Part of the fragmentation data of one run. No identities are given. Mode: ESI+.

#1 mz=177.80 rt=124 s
strong (>30%): 159.95
medium (5-30%): 148.91 158.92
weak (<5%): 120.93 160.94

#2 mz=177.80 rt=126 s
strong (>30%): 160.00
medium (5-30%): 148.91 158.94

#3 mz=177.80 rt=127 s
strong (>30%): 159.98
medium (5-30%): 148.93 158.94

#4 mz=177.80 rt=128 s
strong (>30%): 148.90 160.00
medium (5-30%): 158.95
weak (<5%): 120.98

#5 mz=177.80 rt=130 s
strong (>30%): 159.96
medium (5-30%): 148.90 158.92

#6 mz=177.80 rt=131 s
strong (>30%): 159.98
medium (5-30%): 148.90 158.95

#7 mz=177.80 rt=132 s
strong (>30%): 159.96
medium (5-30%): 148.91 158.90
weak (<5%): 120.96

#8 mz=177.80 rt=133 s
strong (>30%): 159.98
medium (5-30%): 148.89 158.92
weak (<5%): 120.95

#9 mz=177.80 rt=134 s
strong (>30%): 159.96
medium (5-30%): 148.90 158.91

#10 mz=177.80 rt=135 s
strong (>30%): 159.98
medium (5-30%): 148.90 158.92
weak (<5%): 120.96

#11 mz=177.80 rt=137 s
strong (>30%): 159.97
medium (5-30%): 148.89 158.90
weak (<5%): 120.95

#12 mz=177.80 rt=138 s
strong (>30%): 159.93
medium (5-30%): 148.90 158.90
weak (<5%): 120.95 160.92

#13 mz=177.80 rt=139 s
strong (>30%): 159.94
medium (5-30%): 148.90 158.90
weak (<5%): 120.94

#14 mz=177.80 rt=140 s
strong (>30%): 148.92 159.94
medium (5-30%): 120.96 158.90
weak (<5%): 130.88 149.93

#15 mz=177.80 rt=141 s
strong (>30%): 148.91 159.95
medium (5-30%): 120.95 158.91
weak (<5%): 130.90

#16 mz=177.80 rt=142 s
strong (>30%): 148.90 159.98
medium (5-30%): 158.91
weak (<5%): 120.96 130.88

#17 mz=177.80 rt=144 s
strong (>30%): 159.97
medium (5-30%): 148.90 158.94
weak (<5%): 120.95

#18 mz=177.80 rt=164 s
strong (>30%): 159.98
medium (5-30%): 148.89 158.90

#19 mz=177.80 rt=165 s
strong (>30%): 159.94
medium (5-30%): 148.91 158.90
weak (<5%): 120.97

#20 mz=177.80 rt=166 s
strong (>30%): 159.97
medium (5-30%): 148.91 158.90
weak (<5%): 120.94

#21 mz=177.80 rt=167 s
strong (>30%): 159.95
medium (5-30%): 148.92 158.90
weak (<5%): 120.97 160.91

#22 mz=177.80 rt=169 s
strong (>30%): 159.96
medium (5-30%): 148.92 158.90
weak (<5%): 120.96

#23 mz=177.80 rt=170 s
strong (>30%): 159.97
medium (5-30%): 148.93 158.89
weak (<5%): 120.96

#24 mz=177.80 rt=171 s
strong (>30%): 159.99
medium (5-30%): 148.92 158.90
weak (<5%): 120.97

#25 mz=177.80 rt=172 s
strong (>30%): 159.98
medium (5-30%): 148.91 158.92
weak (<5%): 120.97

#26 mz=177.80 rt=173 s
strong (>30%): 159.97
medium (5-30%): 120.95 148.89 158.91

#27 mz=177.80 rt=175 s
strong (>30%): 148.92 159.95
medium (5-30%): 120.95 149.93 158.91
weak (<5%): 94.89 100.88 106.94 130.86 134.94

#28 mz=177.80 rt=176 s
strong (>30%): 148.89 158.89 159.92
medium (5-30%): 94.92 106.94 120.94 135.00 149.91
weak (<5%): 100.90 130.91

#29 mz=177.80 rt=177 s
strong (>30%): 148.87 158.90
medium (5-30%): 94.92 106.91 120.94 135.00 149.91 159.93
weak (<5%): 100.92 130.92

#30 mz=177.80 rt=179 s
strong (>30%): 148.88 158.91
medium (5-30%): 94.91 106.93 120.94 134.98 159.93
weak (<5%): 100.98 130.89 149.91

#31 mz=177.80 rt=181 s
strong (>30%): 148.94
medium (5-30%): 120.96 158.92 159.91
weak (<5%): 94.90 100.90 106.93 134.97 149.93

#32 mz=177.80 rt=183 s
strong (>30%): 148.89
medium (5-30%): 94.92 106.92 120.97 134.98 149.92 158.96 159.93
weak (<5%): 100.90 142.95

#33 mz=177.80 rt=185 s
strong (>30%): 148.95
medium (5-30%): 94.93 106.91 120.98 134.97 149.91 158.97 159.96
weak (<5%): 100.88

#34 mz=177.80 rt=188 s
strong (>30%): 148.89
medium (5-30%): 94.90 100.89 106.93 120.97 134.97 149.90 158.97 159.94
weak (<5%): 121.93

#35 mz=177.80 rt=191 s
strong (>30%): 148.91
medium (5-30%): 94.88 100.88 106.93 120.97 134.96 149.95 158.95 160.02
weak (<5%): 80.99

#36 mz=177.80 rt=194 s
strong (>30%): 120.94 148.91
medium (5-30%): 94.99 100.88 106.92 121.93 134.96 149.92 158.93 159.95

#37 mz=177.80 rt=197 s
strong (>30%): 120.93 148.91
medium (5-30%): 94.89 100.86 106.92 134.95 149.92 158.92 159.93 160.96

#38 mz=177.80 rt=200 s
strong (>30%): 120.94 148.87
medium (5-30%): 94.90 100.84 106.90 121.92 134.98 149.90 158.95 159.93

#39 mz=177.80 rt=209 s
strong (>30%): 148.91 159.99
medium (5-30%): 120.95 158.91
weak (<5%): 94.92 106.94 134.98 149.91 160.93

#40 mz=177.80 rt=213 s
strong (>30%): 148.90 159.95
medium (5-30%): 120.97 158.91
weak (<5%): 94.90 106.91 130.88 134.99 149.90

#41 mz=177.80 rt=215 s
strong (>30%): 148.91 158.90 159.95
medium (5-30%): 94.89 106.94 120.95 130.88 134.98 149.90
weak (<5%): 160.95

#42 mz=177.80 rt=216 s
strong (>30%): 148.93 158.91 159.94
medium (5-30%): 94.88 106.91 120.98 130.88 134.97 149.92
weak (<5%): 156.27

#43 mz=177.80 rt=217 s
strong (>30%): 159.95
medium (5-30%): 120.96 148.89 158.89
weak (<5%): 130.87 149.92

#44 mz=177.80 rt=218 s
strong (>30%): 148.90 158.91 159.95
medium (5-30%): 120.96
weak (<5%): 94.90 106.92 130.88 134.99 136.78 149.91

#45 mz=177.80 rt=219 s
strong (>30%): 148.92 159.94
medium (5-30%): 120.94 158.89
weak (<5%): 94.90 106.93 130.85 134.99 136.79 149.92

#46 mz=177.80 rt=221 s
strong (>30%): 148.92 159.95
medium (5-30%): 120.96 158.91
weak (<5%): 94.90 106.92 130.88 134.97 136.78 149.92

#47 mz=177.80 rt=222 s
strong (>30%): 148.91 159.95
medium (5-30%): 120.97 130.89 158.91
weak (<5%): 106.91 134.95 136.81 149.91

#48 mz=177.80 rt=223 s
strong (>30%): 148.92 159.97
medium (5-30%): 120.98 158.91
weak (<5%): 94.89 106.92 130.87 134.97 136.80 149.91

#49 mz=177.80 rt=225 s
strong (>30%): 148.89 159.94
medium (5-30%): 120.96 158.91
weak (<5%): 130.90 149.89

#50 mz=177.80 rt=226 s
strong (>30%): 148.92 159.94
medium (5-30%): 120.94 158.90
weak (<5%): 130.89

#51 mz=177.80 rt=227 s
strong (>30%): 148.90 159.95
medium (5-30%): 120.96 158.91
weak (<5%): 130.92 149.91

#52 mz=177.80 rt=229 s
strong (>30%): 148.89 159.95
medium (5-30%): 120.96 158.89

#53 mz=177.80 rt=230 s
strong (>30%): 148.91 159.94
medium (5-30%): 120.95 158.90
weak (<5%): 130.90

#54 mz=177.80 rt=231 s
strong (>30%): 148.90 159.93
medium (5-30%): 120.95 158.91
weak (<5%): 130.90 149.90

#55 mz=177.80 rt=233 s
strong (>30%): 159.97
medium (5-30%): 148.89 158.91
weak (<5%): 120.95

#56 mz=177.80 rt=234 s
strong (>30%): 148.89 159.96
medium (5-30%): 120.96 158.92
weak (<5%): 130.89

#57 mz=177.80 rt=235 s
strong (>30%): 159.97
medium (5-30%): 148.91 158.93
weak (<5%): 120.97

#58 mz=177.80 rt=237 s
strong (>30%): 159.95
medium (5-30%): 148.91 158.91
weak (<5%): 120.94

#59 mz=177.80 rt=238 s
strong (>30%): 159.97
medium (5-30%): 148.89 158.91

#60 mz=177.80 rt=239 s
strong (>30%): 159.99
medium (5-30%): 148.91 158.94

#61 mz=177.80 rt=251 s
strong (>30%): 159.95
medium (5-30%): 120.95 148.89 158.93

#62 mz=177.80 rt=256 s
strong (>30%): 148.88 159.95
medium (5-30%): 120.92 158.92
weak (<5%): 130.88 134.99 149.91

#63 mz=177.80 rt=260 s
strong (>30%): 159.94
medium (5-30%): 148.93 158.93 160.97
weak (<5%): 120.93

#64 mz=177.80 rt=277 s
strong (>30%): 159.93
medium (5-30%): 148.89 158.89

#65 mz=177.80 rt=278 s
strong (>30%): 159.93
medium (5-30%): 148.90 158.87
weak (<5%): 120.94

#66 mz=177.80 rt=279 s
strong (>30%): 159.95
medium (5-30%): 148.92 158.89
weak (<5%): 120.96

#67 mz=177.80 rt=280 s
strong (>30%): 159.95
medium (5-30%): 148.93 158.89
weak (<5%): 120.95

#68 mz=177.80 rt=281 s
strong (>30%): 159.96
medium (5-30%): 148.91 158.90
weak (<5%): 120.95

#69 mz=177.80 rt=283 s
strong (>30%): 159.96
medium (5-30%): 148.90 158.90
weak (<5%): 120.95

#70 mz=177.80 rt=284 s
strong (>30%): 159.94
medium (5-30%): 148.89 158.88
weak (<5%): 120.94

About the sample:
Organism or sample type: Hirudo medicinalis
Mass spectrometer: LTQ FT
Study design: Nano-DESI mass spectrometry imaging-free profiling of small metabolites directly from individual leech ganglia neurons and regions. Targeted MS/MS of selected ions was compared with commercial standards to validate identifications.
Sample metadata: material: Retzius neuron in ganglion; method: targeted MS/MS
Dataset: Leech Ganglia small metabolites nanoDESI-MS/MS and Standards
